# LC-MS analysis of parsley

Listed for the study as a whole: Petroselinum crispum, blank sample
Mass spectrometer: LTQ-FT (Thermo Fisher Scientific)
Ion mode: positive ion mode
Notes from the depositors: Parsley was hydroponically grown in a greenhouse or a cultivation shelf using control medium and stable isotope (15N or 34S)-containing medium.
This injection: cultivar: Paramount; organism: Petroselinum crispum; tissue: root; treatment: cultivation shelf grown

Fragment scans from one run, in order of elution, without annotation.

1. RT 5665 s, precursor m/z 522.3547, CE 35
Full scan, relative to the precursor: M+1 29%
(504.412,100)  (184.058,33)  (503.445,9)  (293.293,7)  (337.342,5)  (505.403,5)  (294.289,3)  (464.296,2)  (461.472,2)  (463.332,2)

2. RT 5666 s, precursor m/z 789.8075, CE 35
(771.443,100)  (772.543,34)  (745.551,21)  (611.458,17)  (753.738,14)  (469.572,13)  (725.899,13)  (729.727,12)  (601.759,10)  (427.744,10)  (701.789,10)  (579.887,10)  (731.735,10)  (657.143,9)  (610.229,9)  (733.689,9)  (599.425,9)  (759.096,8)  (673.282,8)  (633.832,8)  (697.614,8)  (311.157,8)  (758.146,8)  (591.308,8)  (343.301,7)  (685.166,7)  (757.148,7)  (539.356,7)  (479.319,7)  (441.393,7)  (738.488,6)  (608.536,6)  (660.686,6)  (677.408,6)  (506.810,6)  (624.367,6)

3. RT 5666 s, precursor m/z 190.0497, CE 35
(149.057,100)  (162.008,38)  (172.079,25)  (161.153,23)  (133.065,23)  (175.045,11)  (120.036,7)  (146.107,7)  (144.977,6)  (147.105,6)  (106.934,6)  (95.004,5)  (144.084,4)  (122.012,4)  (78.941,3)  (171.110,3)  (150.958,2)  (108.062,2)  (172.917,2)

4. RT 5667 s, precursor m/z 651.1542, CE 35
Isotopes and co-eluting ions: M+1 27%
(271.132,100)  (519.147,52)  (633.499,9)  (433.132,7)  (565.020,6)  (632.596,4)  (475.266,4)  (591.464,4)  (615.076,3)  (501.209,3)  (563.516,3)  (539.312,2)  (589.498,2)  (403.270,2)

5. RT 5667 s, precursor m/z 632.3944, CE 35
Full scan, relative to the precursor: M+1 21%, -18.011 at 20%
(614.462,100)  (491.538,49)  (613.717,20)  (597.137,4)  (588.521,3)  (615.448,3)  (599.818,2)  (328.678,2)  (557.532,2)  (573.704,2)  (520.506,2)  (327.795,2)  (488.331,2)

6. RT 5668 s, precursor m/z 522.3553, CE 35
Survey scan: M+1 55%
(504.362,100)  (184.114,31)  (293.340,4)  (337.338,3)  (462.472,3)  (463.468,3)  (477.894,2)  (461.413,2)

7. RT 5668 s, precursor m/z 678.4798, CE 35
(661.385,100)  (660.674,53)  (659.595,20)  (617.480,8)  (619.300,7)  (633.774,7)  (265.109,7)  (335.377,6)  (291.321,6)  (620.842,6)  (548.776,6)  (649.132,5)  (573.495,5)  (534.967,5)  (352.679,5)  (317.246,4)  (357.208,4)  (510.288,3)  (537.723,3)  (503.665,3)  (340.341,3)  (457.093,3)  (441.128,3)  (221.069,3)  (646.658,3)  (543.713,2)  (507.574,2)  (535.644,2)  (603.550,2)  (371.032,2)  (534.141,2)  (648.397,2)  (289.245,2)  (234.919,2)  (279.272,2)  (466.434,2)

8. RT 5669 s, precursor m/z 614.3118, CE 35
(596.430,100)  (595.422,88)  (357.075,39)  (553.594,28)  (585.788,23)  (352.218,22)  (482.857,22)  (567.964,22)  (555.362,21)  (358.223,19)  (351.150,18)  (334.133,17)  (356.249,16)  (426.452,16)  (577.487,16)  (597.424,15)  (586.497,15)  (463.382,15)  (249.147,14)  (582.202,14)  (578.346,14)  (213.055,14)  (546.472,13)  (287.276,13)  (293.056,13)  (560.492,13)  (525.629,12)  (579.507,12)  (285.108,11)  (581.466,11)  (533.325,11)  (359.082,11)  (530.412,10)  (541.667,10)  (427.742,10)  (484.158,10)

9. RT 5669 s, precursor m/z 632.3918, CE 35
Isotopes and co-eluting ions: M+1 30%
(614.444,100)  (491.514,58)  (613.591,20)  (587.741,4)  (600.150,3)  (431.673,3)  (502.491,3)  (615.456,3)  (411.494,3)  (557.343,3)  (596.587,3)  (574.446,3)  (347.411,2)  (421.389,2)  (573.455,2)  (488.445,2)  (558.524,2)  (501.667,2)  (499.328,2)

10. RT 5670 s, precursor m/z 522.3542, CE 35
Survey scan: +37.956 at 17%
(504.464,100)  (184.051,30)  (293.293,11)  (503.446,10)  (505.285,4)  (494.491,2)  (294.198,2)  (463.429,2)

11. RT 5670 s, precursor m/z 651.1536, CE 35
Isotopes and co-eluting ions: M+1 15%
(271.060,100)  (519.252,53)  (632.421,13)  (633.557,11)  (433.043,5)  (591.183,5)  (565.096,4)

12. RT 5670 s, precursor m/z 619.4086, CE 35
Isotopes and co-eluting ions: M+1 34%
(601.457,100)  (425.250,82)  (602.447,57)  (426.379,32)  (409.455,13)  (560.228,6)  (559.129,6)  (561.272,4)  (583.599,4)  (504.174,4)  (411.392,3)  (410.361,3)  (584.618,3)  (576.676,3)  (603.399,3)  (516.838,3)  (573.737,3)  (531.277,2)  (574.877,2)  (557.786,2)  (475.401,2)  (518.341,2)  (431.444,2)

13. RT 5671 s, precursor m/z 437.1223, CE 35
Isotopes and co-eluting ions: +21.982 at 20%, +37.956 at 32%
(193.015,100)  (165.015,56)  (419.343,19)  (418.388,12)  (133.087,8)  (377.332,6)  (137.076,6)  (161.033,6)  (379.261,5)  (134.983,4)  (150.093,4)  (163.103,4)  (401.336,4)  (229.115,4)  (405.438,3)  (265.244,3)  (395.228,3)  (391.340,3)  (409.301,3)  (404.312,3)  (178.057,3)  (393.334,3)  (378.323,3)  (269.204,3)  (291.162,2)  (375.409,2)  (175.114,2)  (147.048,2)  (337.300,2)  (279.228,2)

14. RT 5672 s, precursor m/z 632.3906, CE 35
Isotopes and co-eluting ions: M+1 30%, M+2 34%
(614.511,100)  (613.748,43)  (491.510,39)  (587.804,7)  (571.529,5)  (501.363,4)  (597.301,4)  (367.300,4)  (585.652,4)  (411.383,4)  (595.477,4)  (596.356,3)  (517.279,3)  (615.570,3)  (489.566,3)  (460.308,3)  (601.376,3)  (461.221,3)  (573.630,3)  (367.992,2)  (431.383,2)  (572.485,2)  (295.097,2)  (434.457,2)  (570.140,2)  (398.878,2)  (488.746,2)

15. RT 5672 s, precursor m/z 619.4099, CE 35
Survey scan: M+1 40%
(601.463,100)  (425.299,69)  (602.580,62)  (426.292,24)  (409.415,19)  (559.633,8)  (519.680,6)  (583.531,6)  (561.538,6)  (603.641,5)  (585.588,5)  (410.416,4)  (587.842,4)  (566.625,4)  (560.554,3)  (445.442,3)  (363.352,3)  (576.514,3)  (361.240,3)  (447.380,2)  (405.185,2)  (491.341,2)  (389.295,2)  (575.390,2)  (411.455,2)  (518.553,2)  (588.859,2)  (475.316,2)  (436.285,2)  (577.441,2)

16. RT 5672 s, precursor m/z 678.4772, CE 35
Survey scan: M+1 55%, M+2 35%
(661.527,100)  (660.865,37)  (291.280,11)  (617.431,8)  (659.643,8)  (643.531,7)  (352.974,6)  (548.480,5)  (535.249,5)  (335.030,5)  (235.017,5)  (632.680,5)  (634.784,4)  (620.716,4)  (600.863,4)  (603.851,3)  (573.313,3)  (619.555,3)  (549.423,3)  (309.116,3)  (362.322,3)  (528.894,3)  (526.866,3)  (461.153,3)  (537.766,3)  (313.339,3)  (575.544,2)  (391.392,2)  (310.938,2)  (467.430,2)  (460.337,2)  (449.275,2)  (540.315,2)  (379.052,2)  (562.210,2)  (431.408,2)

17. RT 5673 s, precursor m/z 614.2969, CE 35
(595.460,100)  (596.550,91)  (357.188,52)  (597.377,39)  (357.979,30)  (352.287,27)  (555.517,22)  (567.060,22)  (425.204,21)  (546.607,21)  (334.195,21)  (556.781,20)  (514.520,20)  (577.421,19)  (539.404,19)  (568.206,18)  (486.437,17)  (565.453,16)  (530.678,16)  (426.656,16)  (351.083,15)  (493.494,13)  (387.084,13)  (551.589,13)  (227.159,12)  (532.315,12)  (335.282,12)  (410.222,12)  (582.453,11)  (269.180,11)  (497.453,11)  (355.283,11)  (379.213,11)  (557.567,10)  (297.156,10)  (508.834,10)

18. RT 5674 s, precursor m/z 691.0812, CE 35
(672.643,100)  (673.650,77)  (575.054,27)  (630.911,24)  (644.621,19)  (633.638,15)  (662.514,14)  (477.161,14)  (559.447,14)  (646.867,14)  (628.487,13)  (617.327,13)  (645.598,12)  (601.472,12)  (305.232,11)  (479.547,11)  (361.189,11)  (530.588,11)  (538.139,11)  (522.719,10)  (359.345,10)  (663.687,10)  (483.784,10)  (631.740,10)  (572.381,10)  (573.105,10)  (591.551,10)  (560.156,9)  (602.699,9)  (562.518,9)  (517.131,9)  (540.512,9)  (600.634,8)  (409.448,8)  (461.122,8)  (507.179,8)

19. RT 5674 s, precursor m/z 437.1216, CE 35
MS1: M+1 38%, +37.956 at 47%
(193.099,100)  (165.131,60)  (419.303,20)  (418.366,13)  (161.001,7)  (137.041,7)  (133.100,5)  (379.270,5)  (229.129,4)  (401.220,4)  (162.057,3)  (150.188,3)  (135.036,3)  (391.270,3)  (377.251,3)  (363.281,3)  (405.288,3)  (349.340,3)  (174.998,2)

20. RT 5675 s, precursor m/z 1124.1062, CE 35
(524.498,100)  (1105.829,92)  (1063.616,40)  (949.784,39)  (679.301,36)  (427.308,34)  (652.194,31)  (909.679,31)  (835.568,30)  (525.577,29)  (1078.089,24)  (698.521,23)  (1025.725,23)  (426.376,22)  (671.595,18)  (701.452,18)  (792.216,17)  (1001.966,17)  (1007.815,14)  (1060.151,14)  (1091.695,12)  (1106.605,12)  (1003.837,12)  (593.392,12)  (784.796,11)  (1110.089,11)  (499.163,11)  (645.338,10)  (993.671,10)  (930.284,10)  (363.656,8)  (967.619,8)  (562.302,8)  (497.448,8)  (602.835,7)  (1024.758,7)

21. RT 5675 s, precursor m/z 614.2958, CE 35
(595.476,100)  (596.299,62)  (358.912,40)  (597.115,33)  (357.166,24)  (553.431,23)  (567.497,22)  (352.212,21)  (467.505,19)  (483.533,18)  (356.259,18)  (353.253,16)  (283.291,16)  (604.405,15)  (399.273,15)  (569.488,15)  (577.373,13)  (325.149,13)  (441.243,13)  (539.163,12)  (367.189,12)  (568.367,12)  (555.328,12)  (545.942,11)  (351.139,10)  (501.423,10)  (223.048,10)  (425.294,10)  (317.133,9)  (268.956,9)  (496.486,9)  (531.644,9)  (580.220,9)  (233.233,9)  (565.396,8)  (435.511,8)

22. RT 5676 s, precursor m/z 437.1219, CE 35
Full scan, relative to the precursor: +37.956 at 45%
(193.030,100)  (165.023,60)  (419.249,20)  (418.289,8)  (137.046,7)  (133.069,6)  (135.114,5)  (229.105,4)  (161.065,4)  (377.352,4)  (150.130,3)  (391.346,3)  (379.329,3)  (349.272,3)  (395.139,3)  (409.373,3)  (404.685,3)  (405.418,2)  (147.047,2)

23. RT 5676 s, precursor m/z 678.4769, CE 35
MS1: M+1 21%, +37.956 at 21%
(661.532,100)  (660.908,65)  (659.689,17)  (291.234,12)  (634.727,10)  (334.990,7)  (535.120,7)  (618.642,5)  (235.208,5)  (574.815,5)  (616.390,4)  (550.338,4)  (573.348,4)  (197.165,4)  (564.501,4)  (309.020,4)  (472.296,4)  (389.367,4)  (617.555,3)  (621.974,3)  (604.771,3)  (431.045,3)  (647.935,3)  (505.595,3)  (451.393,3)  (635.627,3)  (508.333,3)  (343.317,3)  (551.697,3)  (217.074,3)  (271.163,3)  (359.248,3)  (482.500,3)  (555.026,3)  (611.835,3)  (601.395,2)

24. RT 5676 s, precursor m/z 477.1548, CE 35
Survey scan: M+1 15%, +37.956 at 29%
(449.332,100)  (287.196,49)  (163.047,46)  (459.288,43)  (283.141,24)  (299.256,21)  (315.149,18)  (393.207,18)  (392.253,16)  (191.115,15)  (431.284,12)  (215.009,10)  (417.240,9)  (419.324,9)  (217.096,8)  (458.286,8)  (297.150,8)  (173.121,7)  (245.035,7)  (435.223,7)  (255.221,6)  (271.082,6)  (441.450,5)  (313.024,5)  (403.236,5)  (363.251,5)  (391.143,5)  (365.163,5)  (433.385,5)  (447.544,4)  (373.336,4)  (445.259,4)  (346.104,4)  (418.297,4)  (202.170,4)  (158.884,4)

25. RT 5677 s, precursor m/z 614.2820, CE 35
(595.498,100)  (596.539,86)  (567.684,37)  (357.028,36)  (530.689,30)  (568.556,28)  (525.409,25)  (357.958,24)  (597.589,24)  (351.209,23)  (547.079,21)  (399.463,19)  (570.332,19)  (367.232,19)  (355.234,18)  (475.751,18)  (479.040,17)  (489.686,16)  (583.025,15)  (564.491,15)  (553.458,15)  (387.205,14)  (485.441,14)  (551.648,14)  (465.281,14)  (539.115,14)  (578.742,13)  (295.178,13)  (455.475,13)  (462.752,13)  (439.325,13)  (554.549,13)  (365.157,12)  (584.277,12)  (236.984,12)  (322.897,12)

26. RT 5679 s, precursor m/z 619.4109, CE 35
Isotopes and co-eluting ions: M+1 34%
(601.527,100)  (425.378,67)  (600.808,43)  (409.305,33)  (559.589,11)  (573.419,11)  (489.316,7)  (583.513,7)  (531.428,6)  (575.831,6)  (587.537,6)  (473.382,6)  (433.310,5)  (561.391,5)  (367.146,5)  (569.234,4)  (466.406,4)  (572.599,4)  (363.263,4)  (532.197,4)  (495.515,4)  (510.857,4)  (381.171,3)  (574.455,3)  (560.413,3)  (447.346,3)  (589.236,3)  (411.930,3)  (516.690,3)  (558.540,3)  (519.559,3)  (471.070,3)  (541.598,3)  (209.113,3)  (327.181,3)  (295.238,3)

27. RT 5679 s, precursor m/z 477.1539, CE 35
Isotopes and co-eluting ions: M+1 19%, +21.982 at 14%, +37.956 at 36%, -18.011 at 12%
(449.231,100)  (287.201,48)  (163.071,39)  (459.407,36)  (299.200,28)  (315.132,19)  (393.280,19)  (191.070,16)  (458.536,15)  (392.165,15)  (283.194,13)  (215.066,11)  (245.054,9)  (173.045,9)  (217.111,8)  (419.327,7)  (363.316,7)  (391.092,5)  (417.410,5)  (203.092,4)  (297.085,4)  (158.986,4)  (313.127,4)  (431.302,4)  (421.312,4)  (271.137,4)  (403.446,4)  (445.393,4)  (349.311,4)  (201.041,3)  (433.403,3)  (374.388,3)  (231.169,3)  (416.719,3)  (415.293,3)  (441.425,3)

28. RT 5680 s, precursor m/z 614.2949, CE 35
(596.464,100)  (595.396,94)  (357.010,37)  (569.569,26)  (358.199,25)  (407.057,24)  (567.785,23)  (483.326,22)  (565.484,21)  (365.419,21)  (555.601,19)  (425.223,18)  (604.802,17)  (501.788,17)  (597.359,16)  (356.081,16)  (307.332,14)  (453.406,14)  (554.601,14)  (582.572,14)  (549.648,14)  (547.525,14)  (321.269,13)  (352.249,13)  (526.364,13)  (553.507,13)  (551.416,12)  (384.474,12)  (268.087,11)  (465.179,11)  (536.580,11)  (267.186,11)  (514.546,11)  (341.165,11)  (541.181,10)  (477.673,10)

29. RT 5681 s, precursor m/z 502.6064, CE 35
(484.412,100)  (485.462,22)  (410.488,20)  (428.329,13)  (471.135,8)  (455.873,7)  (466.431,6)  (354.360,6)  (459.258,5)  (453.270,5)  (443.241,5)  (300.989,5)  (334.380,5)  (283.260,4)  (171.202,4)  (333.210,4)  (486.493,4)  (371.329,3)  (424.290,3)  (474.950,3)  (253.080,3)  (407.345,3)  (375.012,3)  (435.281,3)  (401.385,3)  (441.015,3)  (318.175,3)  (411.140,3)  (315.130,3)  (335.214,3)  (370.228,3)  (457.085,3)  (342.281,3)  (314.355,3)  (373.139,2)  (417.338,2)

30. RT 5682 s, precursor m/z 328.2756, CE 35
(309.243,100)  (310.256,93)  (199.075,18)  (285.287,16)  (249.235,10)  (284.267,10)  (128.920,9)  (227.110,9)  (299.299,9)  (198.100,8)  (213.144,8)  (143.010,7)  (300.319,7)  (200.045,6)  (228.163,6)  (214.216,6)  (250.269,6)  (291.279,6)  (109.083,5)  (155.082,5)  (267.167,4)  (183.098,4)  (286.253,4)  (283.218,4)  (268.318,4)  (282.238,4)  (131.053,4)  (244.040,4)  (157.094,4)  (242.193,3)  (241.173,3)  (111.145,3)  (156.074,3)  (141.084,3)  (281.157,3)  (169.076,3)

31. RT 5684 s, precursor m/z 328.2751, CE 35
(309.302,100)  (199.175,27)  (285.211,20)  (284.232,14)  (198.163,14)  (228.140,13)  (227.132,12)  (249.222,12)  (213.139,11)  (250.270,8)  (200.146,8)  (129.048,7)  (143.042,7)  (267.305,7)  (281.312,6)  (183.072,6)  (241.276,6)  (299.197,6)  (214.146,6)  (300.277,5)  (291.256,5)  (286.289,5)  (155.049,5)  (229.203,5)  (141.036,5)  (185.065,5)  (111.040,4)  (282.206,4)  (97.106,4)  (268.308,4)  (130.955,4)  (169.109,4)  (184.105,3)  (292.348,3)  (182.210,3)  (95.013,3)

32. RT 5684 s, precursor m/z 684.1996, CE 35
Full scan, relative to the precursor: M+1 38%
(429.152,100)  (597.447,92)  (341.031,76)  (419.399,33)  (355.179,30)  (665.658,30)  (598.533,27)  (557.506,17)  (435.435,17)  (325.201,15)  (666.573,15)  (623.450,12)  (221.152,10)  (611.612,10)  (463.426,9)  (375.232,9)  (287.284,8)  (369.384,7)  (391.202,7)  (639.815,6)  (313.187,6)  (249.177,6)  (358.751,6)  (651.576,6)  (551.479,5)  (271.245,5)  (595.078,5)  (610.368,5)  (323.114,5)  (259.161,5)  (450.698,5)  (640.617,4)  (558.527,4)  (483.210,4)  (625.564,4)  (495.406,4)

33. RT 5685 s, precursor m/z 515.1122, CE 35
(497.336,100)  (496.334,49)  (441.336,33)  (430.912,22)  (483.324,21)  (369.147,19)  (465.228,19)  (469.308,18)  (479.566,18)  (325.298,17)  (238.972,16)  (353.367,15)  (385.294,15)  (383.268,15)  (311.173,12)  (413.046,11)  (482.174,11)  (456.440,10)  (457.161,10)  (429.356,9)  (382.354,9)  (447.262,9)  (299.020,9)  (419.418,8)  (467.862,8)  (279.217,8)  (260.980,8)  (351.348,8)  (210.995,8)  (308.129,8)  (305.357,8)  (423.342,8)  (470.023,8)  (381.345,8)  (343.186,7)  (451.377,7)

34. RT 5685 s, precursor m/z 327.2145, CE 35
(309.268,100)  (198.058,84)  (308.360,50)  (284.231,49)  (283.236,35)  (199.077,26)  (227.105,21)  (226.204,16)  (298.257,16)  (285.216,14)  (240.160,12)  (182.082,11)  (213.086,10)  (266.161,10)  (228.114,9)  (241.243,7)  (184.072,7)  (249.193,7)  (282.227,7)  (299.220,6)  (267.215,6)  (212.148,6)  (143.096,6)  (268.226,6)  (128.970,5)  (291.332,5)  (185.107,5)  (281.288,5)  (242.204,4)  (186.202,4)  (229.129,4)  (155.028,4)  (171.095,4)  (256.268,3)  (111.098,3)  (181.031,3)

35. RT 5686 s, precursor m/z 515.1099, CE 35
(497.450,100)  (496.407,85)  (381.184,34)  (465.211,33)  (441.304,33)  (385.347,20)  (325.206,20)  (311.349,20)  (469.459,19)  (431.334,19)  (427.285,18)  (478.355,18)  (483.422,18)  (355.315,17)  (237.161,16)  (294.843,15)  (440.193,14)  (454.422,14)  (415.655,13)  (383.228,13)  (473.477,13)  (209.018,12)  (390.974,12)  (250.868,11)  (367.205,11)  (267.208,11)  (425.439,11)  (409.251,11)  (455.961,10)  (320.836,10)  (329.136,10)  (195.144,9)  (253.218,9)  (414.431,9)  (371.207,9)  (327.347,9)

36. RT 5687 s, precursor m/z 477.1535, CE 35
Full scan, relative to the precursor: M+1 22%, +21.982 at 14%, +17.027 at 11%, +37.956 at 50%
(449.313,100)  (287.102,64)  (459.340,56)  (450.350,45)  (163.079,44)  (393.239,28)  (299.195,25)  (460.362,25)  (315.072,21)  (191.026,20)  (392.197,17)  (288.170,17)  (419.369,12)  (217.237,12)  (215.002,11)  (173.070,10)  (300.267,10)  (245.174,9)  (283.208,9)  (431.375,9)  (394.211,8)  (445.389,8)  (375.284,6)  (164.106,6)  (229.209,6)  (203.155,6)  (364.274,6)  (391.161,5)  (421.425,5)  (316.334,5)  (432.264,5)  (361.356,5)  (337.326,4)  (201.914,4)  (403.300,4)  (377.467,4)

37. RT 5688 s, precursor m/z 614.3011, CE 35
(596.564,100)  (595.417,90)  (567.622,45)  (357.254,34)  (597.576,25)  (293.123,23)  (539.258,23)  (540.188,21)  (569.438,20)  (367.318,20)  (553.361,20)  (555.505,20)  (468.393,19)  (568.523,19)  (445.342,19)  (474.681,17)  (481.388,16)  (359.183,15)  (283.230,14)  (586.518,14)  (355.149,14)  (583.514,14)  (465.973,13)  (513.322,13)  (564.391,12)  (208.998,12)  (399.345,12)  (351.226,12)  (581.306,11)  (527.412,11)  (335.193,11)  (354.238,11)  (554.388,11)  (295.113,11)  (531.879,11)  (334.161,11)

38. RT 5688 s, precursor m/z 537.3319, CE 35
(311.219,100)  (281.304,34)  (519.495,19)  (267.237,18)  (299.269,10)  (182.172,9)  (477.490,8)  (297.240,7)  (479.515,7)  (257.316,6)  (293.276,5)  (518.568,5)  (449.535,4)  (493.441,3)  (463.348,3)  (349.197,3)  (339.354,3)  (295.229,3)  (333.371,3)  (509.579,3)  (405.360,3)  (408.442,2)  (436.352,2)  (367.331,2)  (407.283,2)  (453.677,2)  (491.402,2)  (345.345,2)  (372.461,2)  (397.263,2)  (353.113,2)  (391.291,2)  (417.443,2)

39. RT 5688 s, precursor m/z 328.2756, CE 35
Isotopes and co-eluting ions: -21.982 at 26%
(309.323,100)  (310.301,92)  (199.077,50)  (285.236,38)  (284.228,31)  (198.093,30)  (227.196,17)  (228.105,16)  (200.124,16)  (299.218,15)  (241.207,14)  (213.120,12)  (267.230,10)  (283.264,9)  (229.167,8)  (249.207,8)  (268.196,8)  (185.065,7)  (183.077,7)  (242.135,7)  (300.270,7)  (184.094,6)  (129.089,6)  (291.298,6)  (281.266,6)  (269.239,5)  (226.146,5)  (282.203,5)  (186.127,5)  (211.042,5)  (182.085,5)  (155.070,5)  (143.017,5)  (111.097,5)  (256.231,4)  (243.257,4)

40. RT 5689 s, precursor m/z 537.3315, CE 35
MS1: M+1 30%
(311.255,100)  (281.279,44)  (519.523,19)  (267.217,18)  (518.843,12)  (182.098,10)  (477.456,9)  (299.346,8)  (297.146,7)  (479.298,7)  (493.502,6)  (293.175,6)  (449.346,5)  (257.185,4)  (365.307,4)  (491.402,4)  (501.118,3)  (520.625,3)  (421.469,3)  (325.086,3)  (193.240,2)  (475.402,2)  (377.161,2)  (349.205,2)  (321.267,2)  (490.392,2)  (389.339,2)  (240.288,2)
